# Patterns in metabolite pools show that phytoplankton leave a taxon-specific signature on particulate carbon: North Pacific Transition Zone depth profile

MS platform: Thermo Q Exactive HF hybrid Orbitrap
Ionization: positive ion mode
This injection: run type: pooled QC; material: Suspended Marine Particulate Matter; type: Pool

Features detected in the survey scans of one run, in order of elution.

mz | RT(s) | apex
143.154 | 620 | 7.9e4
91.030 | 620 | 4.9e4
230.150 | 620 | 3.8e4
134.071 | 620 | 3.4e4
169.097 | 620 | 3.2e4
270.148 | 621 | 5.1e4
124.076 | 621 | 4.2e4
96.056 | 621 | 3.7e4
149.060 | 621 | 3.7e4
577.564 | 621 | 3.4e4
247.100 | 622 | 2.5e5
211.300 | 622 | 6.8e4
212.895 | 622 | 6.5e4
126.077 | 622 | 4.0e4
229.122 | 622 | 3.9e4
170.048 | 623 | 1.8e5
188.128 | 623 | 4.9e4
175.108 | 623 | 4.8e4
211.867 | 623 | 3.2e4
151.042 | 624 | 3.3e5
110.072 | 624 | 2.3e5
149.071 | 624 | 1.1e5
189.123 | 624 | 1.1e5
94.547 | 624 | 5.0e4
199.014 | 624 | 4.0e4
223.192 | 624 | 3.8e4
170.129 | 625 | 3.8e4
228.207 | 625 | 3.4e4
255.108 | 626 | 1.5e5
196.067 | 626 | 4.9e4
107.061 | 626 | 4.0e4
145.076 | 626 | 3.6e4
97.029 | 626 | 3.5e4
165.058 | 627 | 2.1e5
87.045 | 627 | 1.4e5
180.038 | 627 | 3.8e4
115.557 | 627 | 3.7e4
221.129 | 627 | 3.2e4
170.058 | 628 | 1.1e5
163.079 | 629 | 2.6e5
130.123 | 629 | 1.2e5
101.060 | 630 | 6.2e4
266.160 | 630 | 4.8e4
199.181 | 630 | 3.2e4
126.078 | 631 | 4.8e4
158.118 | 632 | 1.6e5
361.160 | 632 | 5.2e4
755.096 | 632 | 4.5e4
149.117 | 632 | 3.9e4
162.103 | 632 | 3.5e4
137.071 | 633 | 3.7e4
116.071 | 634 | 1.2e5
122.097 | 634 | 4.6e4
659.065 | 634 | 3.9e4
146.058 | 634 | 3.4e4
148.097 | 635 | 1.2e5
152.118 | 635 | 4.4e4
201.124 | 636 | 4.3e4
94.546 | 637 | 1.1e5
143.064 | 637 | 4.0e4
94.113 | 637 | 3.2e4
174.995 | 637 | 3.1e4
757.092 | 637 | 3.1e4
177.125 | 637 | 3.1e4
189.076 | 638 | 2.2e5
162.076 | 638 | 1.3e5
446.553 | 639 | 5.5e4
180.159 | 639 | 4.2e4
111.039 | 639 | 4.0e4
88.064 | 640 | 1.6e5
91.030 | 640 | 3.3e4
140.118 | 641 | 5.7e4
820.070 | 641 | 3.6e4
359.508 | 641 | 3.6e4
185.031 | 641 | 3.2e4
144.113 | 642 | 7.8e4
189.123 | 642 | 3.4e4
164.092 | 642 | 3.2e4
552.560 | 643 | 2.8e5
356.280 | 643 | 5.9e4
129.139 | 643 | 5.3e4
658.067 | 644 | 3.0e5
108.081 | 644 | 9.0e4
415.558 | 644 | 5.7e4
523.562 | 644 | 5.2e4
232.044 | 645 | 1.0e5
166.053 | 645 | 9.4e4
341.045 | 645 | 2.3e5
421.549 | 645 | 2.3e5
367.547 | 645 | 1.9e5
397.044 | 645 | 1.1e5
741.565 | 645 | 7.0e4
315.543 | 645 | 4.6e4
369.544 | 645 | 4.2e4
146.081 | 645 | 3.3e4
723.052 | 646 | 2.7e5
738.570 | 646 | 8.6e4
612.052 | 646 | 4.4e4
114.559 | 647 | 2.2e5
876.570 | 647 | 1.1e5
390.054 | 647 | 1.1e5
227.526 | 647 | 4.5e4
195.069 | 648 | 3.0e5
551.561 | 648 | 2.4e5
416.556 | 648 | 2.1e5
656.070 | 648 | 2.0e5
821.070 | 648 | 1.6e5
363.553 | 648 | 1.6e5
394.049 | 648 | 1.6e5
550.562 | 648 | 1.1e5
475.551 | 648 | 7.4e4
191.074 | 648 | 5.4e4
124.006 | 648 | 3.8e4
444.556 | 648 | 3.7e4
418.054 | 648 | 3.6e4
312.547 | 649 | 3.2e5
337.051 | 649 | 3.1e5
662.061 | 649 | 2.1e5
472.555 | 649 | 1.8e5
580.558 | 649 | 1.5e5
314.544 | 649 | 1.3e5
664.058 | 649 | 1.2e5
500.054 | 649 | 1.2e5
605.563 | 649 | 1.0e5
742.563 | 649 | 6.7e4
249.185 | 649 | 4.7e4
338.549 | 649 | 4.4e4
162.043 | 649 | 3.8e4
346.038 | 649 | 3.6e4
158.097 | 649 | 3.2e4
660.063 | 650 | 3.2e5
364.552 | 650 | 3.0e5
313.546 | 650 | 2.2e5
473.554 | 650 | 2.1e5
610.056 | 650 | 2.1e5
443.058 | 650 | 1.9e5
711.569 | 650 | 1.9e5
869.081 | 650 | 1.6e5
872.576 | 650 | 1.5e5
716.562 | 650 | 1.4e5
817.077 | 650 | 1.3e5
879.065 | 650 | 1.2e5
95.044 | 650 | 1.2e5
710.571 | 650 | 1.0e5
739.568 | 650 | 1.0e5
871.577 | 650 | 1.0e5
288.182 | 650 | 9.4e4
169.028 | 650 | 8.3e4
602.068 | 650 | 8.1e4
825.064 | 650 | 7.3e4
173.092 | 650 | 5.8e4
582.555 | 650 | 5.7e4
362.555 | 650 | 5.5e4
84.058 | 650 | 5.5e4
160.108 | 650 | 5.4e4
794.568 | 650 | 5.2e4
654.073 | 650 | 4.9e4
286.045 | 650 | 4.6e4
529.553 | 650 | 3.7e4
366.049 | 650 | 3.4e4
309.551 | 651 | 7.3e4
725.049 | 651 | 6.1e4
659.068 | 651 | 5.2e4
792.571 | 651 | 5.0e4
343.042 | 651 | 4.7e4
793.570 | 651 | 4.6e4
208.119 | 651 | 4.3e4
613.051 | 651 | 4.1e4
557.552 | 651 | 4.1e4
812.140 | 651 | 3.7e4
366.549 | 652 | 3.2e5
115.123 | 652 | 2.6e5
269.125 | 652 | 2.1e5
71.038 | 652 | 2.0e5
578.562 | 652 | 1.3e5
161.063 | 652 | 1.2e5
505.048 | 652 | 1.2e5
207.135 | 652 | 7.8e4
108.057 | 652 | 6.3e4
608.558 | 652 | 6.0e4
576.565 | 652 | 5.7e4
90.061 | 652 | 5.3e4
227.529 | 652 | 4.6e4
124.076 | 652 | 3.8e4
392.052 | 653 | 3.2e5
553.558 | 653 | 3.2e5
389.056 | 653 | 2.9e5
60.082 | 653 | 2.8e5
713.566 | 653 | 2.8e5
105.104 | 653 | 2.8e5
714.565 | 653 | 2.6e5
201.123 | 653 | 2.4e5
344.041 | 653 | 2.3e5
126.103 | 653 | 2.2e5
873.574 | 653 | 1.7e5
172.144 | 653 | 1.7e5
558.051 | 653 | 1.7e5
555.555 | 653 | 1.6e5
194.104 | 653 | 1.6e5
131.118 | 653 | 1.5e5
474.552 | 653 | 1.4e5
183.161 | 653 | 1.3e5
138.103 | 653 | 1.2e5
158.129 | 653 | 1.1e5
740.566 | 653 | 1.1e5
122.072 | 653 | 1.0e5
86.097 | 653 | 9.2e4
604.564 | 653 | 8.2e4
469.560 | 653 | 7.5e4
880.065 | 653 | 7.4e4
420.051 | 653 | 7.0e4
230.150 | 653 | 6.8e4
528.554 | 653 | 6.1e4
82.066 | 653 | 5.8e4
609.556 | 653 | 5.7e4
234.041 | 653 | 5.4e4
143.118 | 653 | 4.3e4
164.118 | 653 | 4.0e4
507.046 | 653 | 3.5e4
172.108 | 653 | 3.2e4
155.029 | 654 | 2.6e5
88.087 | 654 | 2.4e5
121.068 | 654 | 2.4e5
712.568 | 654 | 2.3e5
151.087 | 654 | 2.1e5
164.128 | 654 | 2.0e5
819.073 | 654 | 1.9e5
139.098 | 654 | 1.5e5
115.087 | 654 | 1.2e5
134.118 | 654 | 1.2e5
114.103 | 654 | 1.2e5
117.102 | 654 | 9.1e4
170.140 | 654 | 8.8e4
120.102 | 654 | 8.7e4
135.092 | 654 | 8.6e4
170.129 | 654 | 7.8e4
153.114 | 654 | 5.7e4
870.579 | 654 | 5.7e4
822.067 | 654 | 3.9e4
137.071 | 654 | 3.6e4
663.058 | 654 | 3.3e4
687.565 | 654 | 3.2e4
60.058 | 655 | 2.7e5
95.044 | 655 | 2.5e5
121.076 | 655 | 1.8e5
137.063 | 655 | 1.8e5
127.098 | 655 | 1.5e5
94.547 | 655 | 1.3e5
100.087 | 655 | 8.2e4
145.108 | 655 | 8.1e4
760.028 | 655 | 7.8e4
759.030 | 655 | 6.8e4
325.967 | 655 | 4.4e4
238.984 | 655 | 4.0e4
369.544 | 655 | 3.2e4
181.986 | 656 | 1.9e5
166.957 | 656 | 1.7e5
122.547 | 656 | 1.5e5
170.010 | 656 | 1.4e5
103.051 | 656 | 1.1e5
525.558 | 656 | 1.1e5
172.007 | 656 | 1.0e5
526.558 | 656 | 9.6e4
185.981 | 656 | 9.5e4
158.981 | 656 | 9.4e4
111.039 | 656 | 9.3e4
236.987 | 656 | 8.1e4
156.978 | 656 | 7.3e4
600.020 | 656 | 7.2e4
762.025 | 656 | 6.9e4
102.034 | 656 | 6.3e4
115.059 | 656 | 5.7e4
549.564 | 656 | 5.0e4
602.017 | 656 | 4.9e4
421.049 | 656 | 4.3e4
878.565 | 656 | 4.1e4
174.988 | 656 | 3.7e4
486.974 | 656 | 3.5e4
156.984 | 657 | 2.9e5
94.546 | 657 | 2.0e5
209.987 | 657 | 2.0e5
170.994 | 657 | 1.9e5
164.960 | 657 | 1.7e5
217.963 | 657 | 1.6e5
211.984 | 657 | 1.5e5
172.991 | 657 | 1.3e5
221.957 | 657 | 1.1e5
606.561 | 657 | 1.0e5
548.066 | 657 | 1.0e5
607.559 | 657 | 8.7e4
761.027 | 657 | 7.7e4
234.990 | 657 | 6.8e4
73.532 | 657 | 6.3e4
599.022 | 657 | 6.2e4
116.082 | 657 | 5.6e4
718.559 | 657 | 4.4e4
200.002 | 657 | 4.4e4
736.573 | 657 | 4.1e4
603.016 | 657 | 3.4e4
604.015 | 657 | 3.2e4
104.082 | 658 | 2.6e5
495.063 | 658 | 2.5e5
219.960 | 658 | 2.0e5
247.058 | 658 | 1.9e5
527.556 | 658 | 9.7e4
368.546 | 658 | 9.0e4
156.032 | 658 | 8.3e4
168.954 | 658 | 6.8e4
815.080 | 658 | 5.9e4
666.054 | 658 | 5.2e4
601.070 | 658 | 5.1e4
661.060 | 658 | 5.1e4
598.023 | 658 | 5.1e4
182.970 | 658 | 5.1e4
359.509 | 658 | 4.2e4
791.573 | 658 | 3.9e4
213.981 | 658 | 3.1e4
471.557 | 658 | 1.9e5
470.558 | 658 | 1.1e5
868.081 | 658 | 6.3e4
184.968 | 658 | 4.8e4
447.551 | 658 | 3.8e4
795.568 | 658 | 3.4e4
239.037 | 658 | 3.4e4
722.052 | 659 | 8.9e4
223.194 | 659 | 5.6e4
168.961 | 659 | 4.8e4
260.987 | 659 | 4.6e4
476.550 | 659 | 3.5e4
180.073 | 659 | 3.1e4
117.055 | 660 | 2.2e5
289.041 | 660 | 1.7e5
581.558 | 660 | 9.4e4
601.018 | 660 | 6.5e4
114.128 | 660 | 5.2e4
358.510 | 660 | 4.2e4
715.564 | 661 | 2.6e5
554.557 | 661 | 2.2e5
449.049 | 661 | 1.6e5
823.067 | 661 | 1.3e5
579.560 | 661 | 1.3e5
524.560 | 661 | 9.2e4
709.571 | 661 | 6.7e4
162.076 | 661 | 6.5e4
737.571 | 661 | 5.5e4
445.554 | 661 | 5.3e4
743.560 | 661 | 4.6e4
178.041 | 661 | 3.7e4
73.035 | 662 | 8.5e4
717.561 | 662 | 7.5e4
763.024 | 662 | 4.4e4
360.507 | 662 | 3.9e4
503.051 | 663 | 3.3e5
227.526 | 663 | 3.4e4
310.550 | 664 | 2.4e5
577.563 | 664 | 9.3e4
339.547 | 664 | 3.3e4
755.096 | 665 | 3.9e4
170.958 | 665 | 3.9e4
120.066 | 666 | 1.8e5
174.995 | 666 | 4.9e4
115.958 | 666 | 3.5e4
269.105 | 667 | 2.1e5
133.074 | 667 | 1.8e5
87.092 | 667 | 1.7e5
289.930 | 667 | 1.6e5
287.933 | 667 | 1.2e5
131.082 | 667 | 1.1e5
291.926 | 667 | 1.1e5
114.067 | 667 | 1.0e5
189.028 | 667 | 5.8e4
293.931 | 667 | 4.2e4
235.104 | 667 | 3.4e4
186.028 | 668 | 1.6e5
159.017 | 668 | 1.5e5
252.144 | 668 | 1.5e5
250.129 | 668 | 1.2e5
242.115 | 668 | 1.1e5
194.078 | 668 | 9.4e4
230.096 | 668 | 8.6e4
198.965 | 668 | 7.0e4
163.030 | 668 | 6.6e4
161.014 | 668 | 6.1e4
812.140 | 668 | 5.6e4
192.047 | 668 | 5.5e4
200.962 | 668 | 4.9e4
144.102 | 668 | 4.6e4
238.123 | 668 | 4.1e4
277.953 | 668 | 3.8e4
214.108 | 668 | 3.8e4
159.077 | 669 | 3.2e5
130.086 | 669 | 1.7e5
197.097 | 669 | 1.1e5
257.990 | 669 | 9.3e4
248.113 | 669 | 7.9e4
158.081 | 669 | 5.6e4
175.087 | 669 | 3.2e4
429.138 | 670 | 1.4e5
129.066 | 671 | 2.8e5
190.108 | 671 | 2.6e5
